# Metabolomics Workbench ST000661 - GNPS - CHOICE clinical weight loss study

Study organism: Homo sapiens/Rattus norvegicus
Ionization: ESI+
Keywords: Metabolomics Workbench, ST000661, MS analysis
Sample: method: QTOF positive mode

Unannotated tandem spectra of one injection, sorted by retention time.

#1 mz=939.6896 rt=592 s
550.483 1
576.528 1
578.523 1
601.514 1
602.518 4
603.531 4
603.563 1
604.535 12
623.497 1
624.506 2
625.509 1
626.517 3
626.549 1
627.529 1
628.539 4
630.555 1
639.499 1
640.483 2
879.617 1
922.751 1
922.777 1
939.680 100

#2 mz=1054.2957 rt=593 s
184.071 2
207.033 2
221.085 4
281.049 8
281.074 1
295.100 1
341.020 3
351.232 1
355.071 18
369.121 2
415.035 3
429.087 11
503.102 9
503.131 1
577.127 1
645.484 1
669.463 2
860.016 3
973.728 38
1037.287 1
1037.310 1
1054.293 100

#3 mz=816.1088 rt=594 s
184.076 22
427.010 28
428.019 41
603.024 17
603.050 5
604.032 96
604.065 6
621.034 32
622.045 100
798.064 84

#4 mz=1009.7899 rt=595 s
59.065 4
547.461 2
645.468 4
645.492 2
647.491 2
669.480 2
815.698 2
849.690 3
851.704 8
875.697 4
899.713 1
924.711 44
924.747 6
927.721 2
927.771 2
949.612 3
949.660 2
949.718 100
949.790 1
951.733 33
1006.457 2
1009.792 87

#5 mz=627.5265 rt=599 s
165.091 3
195.035 4
341.301 15
627.528 100

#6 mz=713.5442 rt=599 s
197.079 25
197.088 3
221.083 4
271.241 5
615.490 14
713.547 100

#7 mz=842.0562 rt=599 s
265.284 18
313.271 6
535.483 8
552.495 22
571.463 4
573.487 22
579.528 27
587.569 13
628.988 5
629.988 100
630.019 5
647.032 19
824.039 21
827.746 21

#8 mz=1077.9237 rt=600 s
184.074 14
195.035 1
601.509 1
623.498 1
643.472 1
645.481 1
795.668 4
797.689 1
883.726 1
925.722 19
1050.709 1
1074.491 1
1076.188 1
1077.925 100

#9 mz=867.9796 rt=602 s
261.216 16
262.253 18
313.272 21
523.446 19
541.473 24
571.458 19
573.510 24
575.495 58
575.522 24
576.507 24
578.514 54
579.514 76
580.527 100
593.494 25
597.473 41
597.498 30
597.513 25
599.504 15
605.593 20
835.703 56
853.704 75
853.735 20

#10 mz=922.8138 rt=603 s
311.238 6
312.240 6
574.488 6
575.501 43
576.506 100
577.509 94
599.501 6
600.506 7
601.509 9
602.521 8
603.524 8
622.489 7
623.497 15
624.506 19
625.509 28
627.526 4
648.505 20
649.510 28
650.521 6
651.523 7
905.748 46
919.840 7

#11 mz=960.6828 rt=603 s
337.270 4
575.504 7
576.503 36
577.506 32
600.508 3
601.510 9
622.509 2
624.493 6
624.514 7
625.511 8
625.538 6
640.533 3
648.495 4
648.519 6
649.504 6
649.527 3
875.711 100
902.730 42
905.742 4
925.777 3
957.635 3
960.685 88

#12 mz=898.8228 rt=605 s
339.288 5
550.488 6
551.494 6
574.490 5
575.498 9
576.505 11
577.508 11
597.486 13
598.489 45
599.494 71
600.505 65
601.510 96
602.521 60
603.523 71
605.542 5
624.504 7
625.511 11
626.522 7
627.522 10
863.736 10
881.747 100
895.921 6

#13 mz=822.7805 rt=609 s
521.452 6
522.457 22
523.466 42
524.472 49
525.473 48
547.469 13
548.474 69
549.478 100
550.487 36
551.491 46
552.511 5
553.512 9
553.538 3
575.503 13
576.505 47
577.508 58
578.522 14
579.520 17
607.555 3
805.689 3
805.719 6
820.164 4

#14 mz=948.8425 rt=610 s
201.163 3
295.241 3
313.253 12
337.275 6
339.288 6
369.277 3
573.485 3
599.500 26
601.516 97
602.518 5
603.527 6
625.517 5
626.522 4
627.524 8
649.515 84
651.532 100
653.549 6
677.548 3
913.762 5
931.770 78
945.796 3

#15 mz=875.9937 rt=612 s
263.235 3
264.240 3
265.244 2
314.277 2
573.484 3
574.489 14
575.495 35
576.504 70
577.508 100
578.511 81
579.524 12
580.526 9
599.502 7
600.504 33
601.509 68
602.512 64
603.524 17
604.528 16
840.739 7
857.744 2
858.751 64
872.997 4

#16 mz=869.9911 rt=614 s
264.265 20
265.274 21
447.424 9
554.497 10
565.502 10
580.519 8
585.480 10
586.489 8
586.593 10
588.594 13
588.638 10
598.493 10
599.497 26
615.506 11
679.589 11
851.756 25
863.980 19
866.702 44
866.733 100
866.883 16
866.986 13
867.792 9

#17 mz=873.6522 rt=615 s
243.211 3
261.220 7
263.237 3
313.273 6
337.274 3
339.288 5
340.292 3
573.485 37
574.489 49
575.501 66
576.505 100
577.516 41
578.521 55
599.501 57
600.505 94
601.517 18
602.521 31
604.537 3
838.734 7
855.739 11
856.746 54
870.997 5

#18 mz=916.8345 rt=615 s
262.253 6
263.239 6
264.268 4
265.254 5
337.271 4
339.290 7
525.470 4
575.501 26
577.514 4
597.491 4
599.500 67
601.516 79
603.531 48
605.547 17
612.598 4
612.613 6
614.621 5
625.516 17
627.531 7
881.762 12
898.853 13
916.839 100

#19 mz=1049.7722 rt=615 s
114.953 2
116.969 5
134.977 2
168.983 2
195.035 85
623.499 4
671.497 2
673.529 3
891.755 2
953.752 100
1049.769 77

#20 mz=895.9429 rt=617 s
262.247 10
264.270 9
287.237 7
549.492 6
577.505 11
578.518 31
579.525 26
580.528 13
599.503 8
605.553 8
614.656 7
639.565 7
827.691 9
853.705 8
877.745 18
877.857 10
878.734 18
892.744 100
892.800 16
892.946 8
892.980 8
895.940 12

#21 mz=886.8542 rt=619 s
263.236 3
265.252 3
339.288 2
549.483 11
551.499 5
563.503 3
573.485 2
575.498 16
577.513 11
587.502 46
589.517 100
591.531 11
599.501 48
601.517 40
603.530 9
606.616 2
613.514 6
615.534 3
627.534 2
851.748 3
868.849 4
869.756 28

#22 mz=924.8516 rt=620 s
201.163 4
203.179 3
215.179 3
265.252 4
287.236 4
295.242 6
313.255 21
315.267 4
339.289 11
369.276 3
575.501 38
577.517 83
601.517 25
603.532 50
623.506 3
625.517 99
627.532 33
651.532 100
653.547 5
889.760 7
907.772 85
921.862 6

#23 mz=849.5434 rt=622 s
135.118 1
237.222 2
239.237 3
263.236 2
265.250 1
313.273 3
547.477 1
548.474 1
549.487 46
550.491 41
551.503 51
552.506 44
575.503 98
576.506 100
577.518 39
578.522 30
603.531 5
604.538 8
814.733 2
831.746 2
832.746 6
847.050 1

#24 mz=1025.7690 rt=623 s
116.970 13
134.978 3
168.983 10
195.035 100
577.514 5
601.515 6
879.740 9
880.747 4
1025.769 63

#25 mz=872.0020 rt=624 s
262.239 24
262.260 18
263.252 9
263.264 18
264.260 54
265.273 33
266.281 24
287.238 12
555.579 26
574.496 26
574.596 35
577.524 35
587.585 36
588.591 36
597.515 18
599.503 36
600.499 36
614.609 100
842.729 21
854.709 41

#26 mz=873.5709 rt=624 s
239.231 3
575.499 86
576.499 13
577.516 100
590.583 1
601.516 82
601.601 3
857.740 8
857.774 7
873.560 2

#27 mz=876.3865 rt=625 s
135.118 1
239.237 1
245.227 1
263.236 3
264.241 2
265.251 2
313.272 2
339.289 2
574.487 1
575.501 48
576.505 92
577.516 46
578.520 83
579.523 3
601.517 46
602.520 100
603.533 6
604.535 9
840.746 3
858.760 17
873.004 2
874.777 2

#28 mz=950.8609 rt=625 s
265.254 3
287.236 2
295.242 3
313.253 7
339.288 11
575.504 3
577.518 29
601.521 5
603.533 100
623.502 4
625.518 8
627.531 8
629.546 29
631.561 7
649.518 21
651.533 70
653.548 25
677.548 20
915.781 4
929.755 5
933.787 56
947.789 3

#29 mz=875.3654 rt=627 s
263.239 3
265.253 3
313.272 4
337.274 2
339.291 3
551.503 3
563.500 11
573.487 5
575.501 94
576.508 9
577.516 85
578.518 7
579.531 2
589.516 6
591.543 2
601.517 100
602.523 7
603.531 23
604.537 3
839.754 2
857.750 11
858.763 3

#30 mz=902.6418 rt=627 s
263.236 2
576.508 3
577.514 7
578.522 9
579.523 7
599.504 6
600.503 19
601.515 50
602.521 93
603.527 100
604.536 69
605.541 60
606.554 3
607.559 3
627.534 3
628.538 11
629.540 11
867.771 5
879.738 4
884.779 12
885.779 36
899.941 4

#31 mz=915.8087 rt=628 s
59.065 3
590.528 1
592.536 3
593.544 4
594.540 2
601.515 2
602.515 2
614.516 1
615.531 2
616.536 4
617.543 2
618.551 3
627.531 2
628.531 1
632.630 2
633.636 5
634.645 1
635.651 2
897.877 7
898.786 3
905.751 13
915.806 100

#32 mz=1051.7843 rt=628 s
116.968 4
195.036 75
633.638 2
893.696 4
893.757 10
906.773 2
915.774 1
991.443 2
998.817 3
1000.828 7
1016.834 1
1051.777 100

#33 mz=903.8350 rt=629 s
553.512 5
574.492 6
577.513 9
578.519 26
579.527 31
580.529 23
600.502 9
601.512 32
602.518 72
603.525 75
604.531 100
605.540 57
606.546 52
607.556 10
608.561 12
628.537 11
629.541 27
630.545 25
868.769 12
885.875 5
886.782 45
900.939 9

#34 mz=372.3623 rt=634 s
70.075 1
80.061 1
95.082 1
116.972 21
122.094 1
122.110 6
134.099 5
134.978 2
148.119 3
149.124 3
161.130 7
162.139 5
176.151 7
187.142 7
190.170 4
195.036 16
196.039 28
252.958 4
269.960 11
312.007 9
330.009 31
372.362 100

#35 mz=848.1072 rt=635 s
265.265 14
574.507 80
576.502 100

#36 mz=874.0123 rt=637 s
237.239 10
265.273 30
573.492 54
574.493 36
575.488 20
575.509 86
576.506 96
577.513 22
589.439 16
591.534 57
599.500 65
600.504 100
602.515 33
603.512 20
603.536 12
603.559 12
856.747 77

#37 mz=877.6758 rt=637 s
265.253 2
266.254 1
339.288 1
575.502 8
576.504 11
577.517 59
578.521 100
579.531 7
580.535 10
603.533 37
604.536 71
605.548 1
606.550 3
860.773 4

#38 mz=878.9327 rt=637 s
265.251 2
266.256 2
549.483 2
575.501 3
576.504 12
576.684 1
577.515 41
578.520 94
579.523 100
580.535 10
581.539 10
603.531 16
604.536 60
605.539 72
606.553 2
607.556 4
861.778 6
876.018 3

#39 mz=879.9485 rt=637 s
265.251 2
266.256 2
550.490 3
576.508 6
577.511 24
578.519 60
579.523 100
580.527 78
581.540 11
582.541 7
603.531 7
604.534 34
605.539 69
606.541 56
607.552 3
608.563 4
862.781 6
876.995 2

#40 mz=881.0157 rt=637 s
265.250 2
550.494 8
551.484 5
577.516 14
578.516 37
579.524 81
580.525 100
581.310 4
581.534 56
582.535 10
583.549 7
603.539 2
604.529 14
604.570 3
605.536 34
606.542 62
607.548 38
608.569 2
634.576 3
863.772 4
877.958 3
878.052 5

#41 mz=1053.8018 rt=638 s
184.070 7
195.037 85
1002.791 4
1053.795 100

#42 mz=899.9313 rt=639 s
264.265 6
575.500 5
576.500 3
577.527 7
578.516 7
591.539 3
599.499 18
600.505 31
601.516 23
602.519 33
604.531 12
614.613 3
615.506 7
615.619 3
616.631 13
626.514 8
628.528 3
643.562 3
881.768 5
882.761 18
896.768 100
896.894 3

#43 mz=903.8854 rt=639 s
263.237 2
265.253 2
339.289 2
340.292 1
341.305 1
575.503 2
576.505 3
577.519 3
578.521 6
580.536 1
601.518 27
602.522 52
603.534 59
604.537 100
605.550 24
606.552 46
629.548 4
630.552 9
868.781 2
886.793 14
900.951 4

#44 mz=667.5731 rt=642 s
135.117 3
147.117 4
148.120 1
149.133 2
161.132 4
162.137 1
175.148 2
189.163 1
203.179 1
215.178 1
219.213 1
229.194 1
233.226 2
243.210 3
244.215 2
257.225 2
259.243 2
260.244 1
287.273 1
288.275 2
369.351 73
370.355 100

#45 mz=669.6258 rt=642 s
135.130 2
147.117 3
148.122 2
161.135 2
162.138 3
176.152 3
177.157 3
216.176 2
232.215 3
243.203 3
244.214 5
259.239 3
287.263 2
289.274 2
369.353 36
370.355 82
371.358 100
372.331 2
372.360 47
372.391 4
372.969 3
669.629 70

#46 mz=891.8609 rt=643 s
265.252 2
576.503 1
577.518 7
578.521 14
589.517 6
590.520 11
590.665 1
591.533 51
592.536 100
593.549 3
594.552 7
603.532 27
604.536 57
605.550 2
606.552 6
617.548 9
618.553 19
874.789 5
888.983 2

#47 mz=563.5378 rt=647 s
83.090 3
563.536 100

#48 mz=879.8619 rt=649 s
265.254 2
551.498 1
552.503 2
577.519 48
578.521 89
579.533 47
580.537 88
605.549 47
606.552 100
608.572 2
862.791 3
877.034 3

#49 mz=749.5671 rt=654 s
121.100 1
135.113 1
147.116 4
159.114 7
161.146 2
175.146 3
179.177 3
203.174 3
215.183 11
229.201 2
233.222 4
243.219 7
259.245 6
321.207 43
339.215 7
369.354 100
381.229 38
673.593 13

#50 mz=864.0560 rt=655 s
307.300 2
562.774 2
563.540 48
563.574 2
564.541 100
566.552 3
577.515 13
578.524 21
578.563 2
589.555 40
590.556 97
591.562 2
592.573 1
603.526 2
604.538 5
618.582 1
846.794 27

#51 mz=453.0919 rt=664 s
217.019 34
258.254 2
259.064 100
453.090 40

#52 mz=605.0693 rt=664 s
217.017 100
308.924 2
411.046 78
587.052 2
605.069 16

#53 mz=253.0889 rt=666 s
59.064 37
88.939 3
114.953 3
116.969 77
134.979 6
152.989 3
195.036 100
253.091 8

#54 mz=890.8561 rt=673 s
547.469 4
565.560 4
575.467 4
575.505 19
575.539 6
577.518 8
589.555 14
589.597 4
591.528 14
591.568 85
593.587 81
603.530 23
605.543 4
610.580 4
617.580 100
617.666 9
619.599 29
645.645 7
808.590 5
830.564 8
873.808 17
873.825 13

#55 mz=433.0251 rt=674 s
116.968 2
195.037 8
196.037 3
197.037 5
217.018 19
237.083 4
238.090 10
238.241 2
239.000 100
239.094 4
243.847 2
433.027 34

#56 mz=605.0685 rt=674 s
217.017 100
308.930 2
393.037 3
409.739 2
411.046 92
477.914 1
545.000 2
587.052 8
605.072 13

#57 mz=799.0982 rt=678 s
217.018 53
393.036 3
411.046 100
587.056 8
605.073 29
781.078 4
799.100 15

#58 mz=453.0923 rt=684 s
217.018 31
259.065 100
453.091 27

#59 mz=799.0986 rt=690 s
217.018 57
393.034 3
411.046 100
587.060 7
605.074 32
781.079 3
799.103 14

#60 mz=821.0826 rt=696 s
217.018 8
239.000 39
348.872 3
353.045 3
393.036 50
433.027 58
450.977 12
521.454 2
523.480 2
540.883 6
547.479 2
549.486 4
575.496 2
575.520 2
577.513 1
584.949 4
609.044 58
626.994 100
627.053 30
803.065 54
803.692 3
821.079 16
